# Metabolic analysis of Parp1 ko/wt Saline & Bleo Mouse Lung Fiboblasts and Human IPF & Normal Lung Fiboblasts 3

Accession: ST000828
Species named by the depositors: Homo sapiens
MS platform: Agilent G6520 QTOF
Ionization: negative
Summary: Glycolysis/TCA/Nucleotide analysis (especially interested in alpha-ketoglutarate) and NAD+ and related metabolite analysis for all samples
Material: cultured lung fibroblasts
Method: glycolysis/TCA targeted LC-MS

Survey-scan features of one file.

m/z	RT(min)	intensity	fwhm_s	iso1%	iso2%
112.985	31.40	1.0e3	7	-	-
197.807	31.41	7.2e2	38	-	-
129.090	31.46	8.5e2	36	-	-
177.040	31.48	8.9e2	7	-	-
195.029	31.48	7.2e2	8	-	-
192.955	31.50	8.7e2	24	-	-
316.063	31.50	7.3e2	30	-	-
171.137	31.53	1.5e3	14	-	-
274.048	31.53	1.3e3	10	-	-
305.020	31.53	1.1e3	28	-	-
174.990	31.53	1.0e3	24	-	-
116.971	31.56	1.5e3	133	-	-
235.178	31.58	1.2e3	9	-	-
693.970	31.58	1.1e3	93	-	-
173.002	31.58	8.8e2	7	-	-
345.087	31.61	7.5e2	23	-	-
210.929	31.63	1.4e3	37	-	-
325.017	31.63	7.2e2	23	-	-
1008.001	31.65	1.1e3	32	-	-
152.934	31.65	8.4e2	39	-	-
183.004	31.65	7.7e2	21	-	-
263.054	31.66	1.4e3	16	-	-
281.249	31.70	1.2e3	6	-	-
725.993	31.70	7.1e2	102	-	-
316.059	31.73	8.6e2	28	-	-
136.932	31.75	8.0e2	21	-	-
281.246	31.78	1.4e3	15	-	-
151.052	31.78	9.4e2	42	-	-
152.930	31.80	7.4e2	6	-	-
723.485	31.81	1.2e3	24	-	-
265.147	31.81	7.4e2	23	-	-
469.943	31.81	7.3e2	25	-	-
807.991	31.83	2.1e3	23	-	-
897.018	31.83	1.9e3	4	-	-
693.968	31.83	1.8e3	8	-	-
1176.232	31.83	1.8e3	13	38	-
935.962	31.83	1.6e3	7	-	-
785.982	31.83	1.6e3	5	-	-
715.971	31.83	1.3e3	20	-	-
796.023	31.83	1.2e3	17	-	-
128.034	31.83	1.2e3	152	-	-
1046.006	31.83	1.1e3	36	-	-
999.011	31.83	1.0e3	19	-	-
347.009	31.83	9.6e2	18	-	-
828.987	31.83	8.5e2	22	-	-
209.068	31.83	8.5e2	101	-	-
481.961	31.83	7.7e2	20	-	-
387.018	31.83	7.4e2	18	-	-
593.976	31.83	7.3e2	19	-	-
235.179	31.85	1.2e3	48	-	-
725.506	31.85	1.1e3	39	-	-
116.927	31.85	9.2e2	56	-	-
736.483	31.86	8.9e2	78	-	-
112.985	31.88	7.2e2	31	-	-
293.177	31.90	8.2e2	54	-	-
299.001	31.90	7.9e2	28	-	-
152.934	31.90	7.4e2	53	-	-
177.040	31.91	7.6e2	38	-	-
698.620	31.91	7.2e2	27	-	-
210.933	31.93	1.1e3	12	-	-
712.486	31.93	7.6e2	20	-	-
223.021	31.95	9.3e2	17	-	-
173.004	31.95	8.8e2	9	-	-
725.498	31.96	1.1e3	9	-	-
193.053	32.00	1.9e3	171	-	-
345.093	32.00	7.2e2	11	-	-
129.090	32.01	9.6e2	29	-	-
709.943	32.01	8.1e2	35	-	-
263.055	32.03	1.2e3	18	-	-
171.137	32.05	1.8e3	50	-	-
686.603	32.05	8.9e2	11	-	-
305.019	32.05	8.1e2	6	-	-
150.935	32.06	8.6e2	34	-	-
686.607	32.08	1.1e3	103	-	-
710.468	32.08	8.8e2	55	84	-
603.959	32.08	7.5e2	33	-	-
210.929	32.13	1.2e3	38	-	-
232.924	32.13	9.9e2	77	-	-
785.976	32.16	7.9e2	7	-	-
935.962	32.18	7.8e2	6	-	-
151.053	32.18	7.4e2	30	-	-
284.269	32.20	1.2e3	16	-	-
299.005	32.20	9.3e2	19	-	-
171.101	32.21	1.1e3	28	-	-
1008.005	32.23	1.1e3	18	-	-
174.992	32.23	1.0e3	13	-	-
281.248	32.26	1.4e3	53	-	-
262.059	32.28	7.2e2	12	-	-
285.100	32.31	2.8e3	144	-	-
121.035	32.31	9.7e2	9	-	-
248.042	32.33	1.6e3	44	-	-
724.984	32.35	1.1e3	26	-	-
176.987	32.36	1.1e3	28	-	-
129.092	32.36	1.0e3	18	-	-
1007.994	32.36	8.9e2	7	-	-
417.070	32.36	8.2e2	22	-	-
325.015	32.38	7.4e2	14	-	-
199.168	32.38	7.2e2	22	-	-
723.477	32.41	1.2e3	8	-	-
183.003	32.41	8.1e2	10	-	-
